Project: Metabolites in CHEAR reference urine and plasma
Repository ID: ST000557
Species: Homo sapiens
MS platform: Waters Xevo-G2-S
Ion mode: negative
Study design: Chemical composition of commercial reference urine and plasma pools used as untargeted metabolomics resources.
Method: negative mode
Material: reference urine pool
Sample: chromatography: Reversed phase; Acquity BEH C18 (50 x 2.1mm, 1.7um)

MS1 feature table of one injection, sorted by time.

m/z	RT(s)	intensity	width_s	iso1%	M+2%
342.983	144	7.7e3	11	-	-
285.000	145	3.2e4	14	-	-
334.997	145	3.0e4	28	-	-
449.006	145	2.7e4	25	-	-
403.199	145	2.6e4	5	-	-
481.012	145	2.5e4	26	-	-
236.972	145	2.5e4	8	-	-
306.101	145	2.5e4	7	-	-
499.003	145	2.4e4	25	-	-
356.099	145	2.4e4	6	-	-
317.007	145	2.4e4	16	-	-
304.083	145	2.4e4	7	-	-
202.998	145	2.3e4	16	-	-
549.003	145	2.3e4	23	-	-
246.062	145	2.2e4	7	-	-
230.067	145	2.1e4	8	-	-
382.997	145	2.0e4	24	-	-
477.001	145	1.9e4	19	-	-
516.997	145	1.8e4	25	-	-
400.990	145	1.8e4	27	-	-
431.015	145	1.8e4	10	-	-
522.999	145	1.8e4	7	-	-
246.995	145	1.7e4	7	-	-
484.993	145	1.7e4	24	-	-
349.113	145	1.6e4	6	-	-
441.001	145	1.6e4	8	-	-
235.001	145	1.5e4	14	-	-
691.014	145	1.5e4	11	-	-
327.072	145	1.5e4	8	-	-
629.009	145	1.5e4	7	-	-
625.013	145	1.5e4	20	-	-
529.012	145	1.5e4	12	-	-
192.989	145	1.4e4	13	-	-
579.005	145	1.4e4	23	-	-
597.011	145	1.4e4	14	-	-
374.993	145	1.4e4	27	-	-
647.022	145	1.4e4	7	-	-
250.996	145	1.3e4	17	-	-
450.987	145	1.3e4	22	-	-
566.992	145	1.3e4	8	-	-
675.018	145	1.3e4	27	-	-
558.996	145	1.2e4	10	-	-
283.004	145	1.2e4	10	-	-
544.991	145	1.2e4	6	-	-
721.033	145	1.2e4	8	-	-
445.171	145	1.2e4	7	-	-
343.103	145	1.2e4	4	-	-
369.001	145	1.2e4	7	-	-
332.117	145	1.1e4	9	-	-
429.008	145	1.1e4	13	-	-
651.016	145	1.1e4	10	-	-
172.989	145	1.0e4	5	-	-
333.119	145	1.0e4	7	-	-
240.991	145	9.8e3	19	-	-
311.008	145	9.4e3	8	-	-
200.998	145	9.4e3	6	-	-
298.990	145	9.4e3	9	-	-
429.175	145	9.2e3	7	-	-
292.986	145	9.0e3	18	-	-
585.025	145	8.9e3	8	-	-
238.993	145	7.8e3	7	-	-
495.223	146	3.2e4	6	-	-
287.086	146	3.2e4	5	-	-
151.006	146	3.0e4	12	-	-
132.066	146	2.8e4	4	-	-
572.254	146	2.8e4	5	-	-
315.072	146	2.6e4	7	-	-
379.033	146	2.3e4	7	-	-
479.230	146	2.3e4	6	-	-
313.093	146	2.3e4	5	-	-
307.004	146	2.3e4	8	-	-
391.033	146	2.3e4	14	-	-
292.086	146	2.2e4	8	-	-
280.086	146	2.2e4	5	-	-
240.051	146	2.1e4	5	-	-
144.029	146	2.1e4	6	-	-
133.013	146	2.1e4	7	-	-
258.993	146	2.0e4	11	-	-
559.008	146	2.0e4	14	-	-
460.999	146	1.9e4	7	-	-
481.246	146	1.9e4	12	-	-
415.161	146	1.7e4	6	-	-
505.004	146	1.7e4	16	-	-
450.998	146	1.7e4	7	-	-
113.024	146	1.7e4	13	-	-
659.013	146	1.7e4	5	-	-
394.996	146	1.6e4	25	-	-
429.212	146	1.6e4	4	-	-
287.041	146	1.6e4	5	-	-
557.062	146	1.6e4	6	-	-
344.998	146	1.6e4	7	-	-
312.994	146	1.5e4	26	-	-
279.107	146	1.5e4	4	-	-
495.028	146	1.4e4	15	-	-
385.112	146	1.4e4	7	-	-
319.060	146	1.4e4	4	-	-
412.990	146	1.4e4	30	-	-
157.050	146	1.4e4	4	-	-
326.992	146	1.4e4	17	-	-
733.023	146	1.3e4	17	-	-
681.014	146	1.3e4	17	-	-
267.011	146	1.3e4	14	-	-
407.001	146	1.3e4	8	-	-
368.099	146	1.3e4	8	-	-
160.038	146	1.2e4	5	-	-
297.000	146	1.2e4	10	-	-
126.019	146	1.2e4	4	-	-
587.015	146	1.1e4	8	-	-
247.000	146	1.1e4	7	-	-
521.008	146	1.1e4	5	-	-
248.024	146	1.1e4	4	-	-
388.994	146	1.1e4	7	-	-
611.008	146	1.1e4	6	-	-
193.035	146	1.1e4	9	-	-
410.991	146	1.1e4	6	-	-
508.991	146	1.0e4	16	-	-
348.985	146	1.0e4	7	-	-
216.988	146	9.4e3	19	-	-
152.071	146	8.5e3	6	-	-
231.098	147	3.1e4	5	-	-
323.017	147	2.8e4	5	-	-
347.098	147	2.6e4	5	-	-
202.035	147	2.2e4	4	-	-
352.989	147	1.9e4	26	-	-
417.137	147	1.8e4	5	-	-
145.013	147	1.8e4	5	-	-
401.108	147	1.6e4	5	-	-
447.187	147	1.5e4	5	-	-
184.976	147	1.5e4	4	-	-
308.997	147	1.4e4	14	-	-
358.994	147	1.3e4	6	-	-
377.145	147	1.3e4	13	-	-
402.984	147	1.2e4	8	-	-
342.090	147	1.2e4	6	-	-
627.035	147	1.1e4	5	-	-
357.119	147	1.1e4	8	-	-
204.030	147	1.1e4	4	-	-
601.014	147	1.1e4	9	-	-
314.987	147	1.0e4	7	-	-
537.233	147	1.0e4	6	-	-
318.985	147	1.0e4	24	-	-
304.986	147	9.8e3	9	-	-
408.986	147	9.5e3	6	-	-
556.998	147	8.8e3	7	-	-
615.013	147	8.6e3	5	-	-
101.024	147	8.0e3	5	-	-
475.218	147	7.7e3	5	-	-
210.044	148	2.5e4	4	-	-
489.003	148	1.1e4	6	-	-
278.987	148	1.1e4	22	-	-
673.018	148	1.1e4	8	-	-
176.998	148	9.2e3	11	-	-
392.986	148	7.6e3	8	-	-
380.981	149	8.8e3	22	-	-
130.993	151	1.7e4	14	-	-
509.004	151	9.3e3	4	-	-
189.002	151	5.7e3	4	-	-
661.002	151	5.6e3	5	-	-
462.125	152	1.9e4	3	-	-
165.076	152	6.6e3	4	-	-
258.026	152	5.3e3	4	-	-
364.991	153	5.7e3	5	-	-
627.023	153	3.3e3	11	-	-
312.988	154	4.3e3	7	-	-
246.044	155	2.8e4	5	-	-
324.073	155	8.8e3	4	-	-
143.035	155	7.7e3	6	-	-
481.014	155	3.4e3	5	-	-
369.083	156	3.1e4	4	-	-
94.980	156	2.0e4	10	-	-
138.970	156	1.6e4	4	-	-
140.046	156	8.2e3	4	-	-
276.055	156	8.0e3	5	-	-
106.980	156	6.5e3	5	-	-
79.957	156	4.5e3	7	-	-
390.999	156	4.5e3	10	-	-
266.989	156	4.0e3	5	-	-
256.988	156	3.3e3	6	-	-
381.014	157	1.9e4	6	-	-
543.207	157	1.6e4	10	-	-
377.145	157	1.5e4	12	-	-
175.015	157	1.3e4	5	-	-
319.067	157	7.7e3	6	-	-
284.997	157	7.3e3	6	-	-
170.989	157	5.3e3	6	-	-
320.981	157	5.2e3	4	-	-
487.008	157	4.9e3	7	-	-
354.988	157	4.3e3	9	-	-
472.999	157	4.3e3	13	-	-
458.991	157	4.2e3	11	-	-
419.001	157	3.8e3	5	-	-
1023.034	157	3.5e3	7	-	-
370.998	157	3.4e3	10	-	-
969.038	157	3.2e3	9	-	-
209.066	158	2.0e4	5	-	-
134.865	158	1.7e4	5	-	-
132.868	158	1.5e4	5	-	-
302.051	158	1.0e4	5	-	-
427.125	158	6.9e3	5	-	-
286.993	158	5.9e3	6	-	-
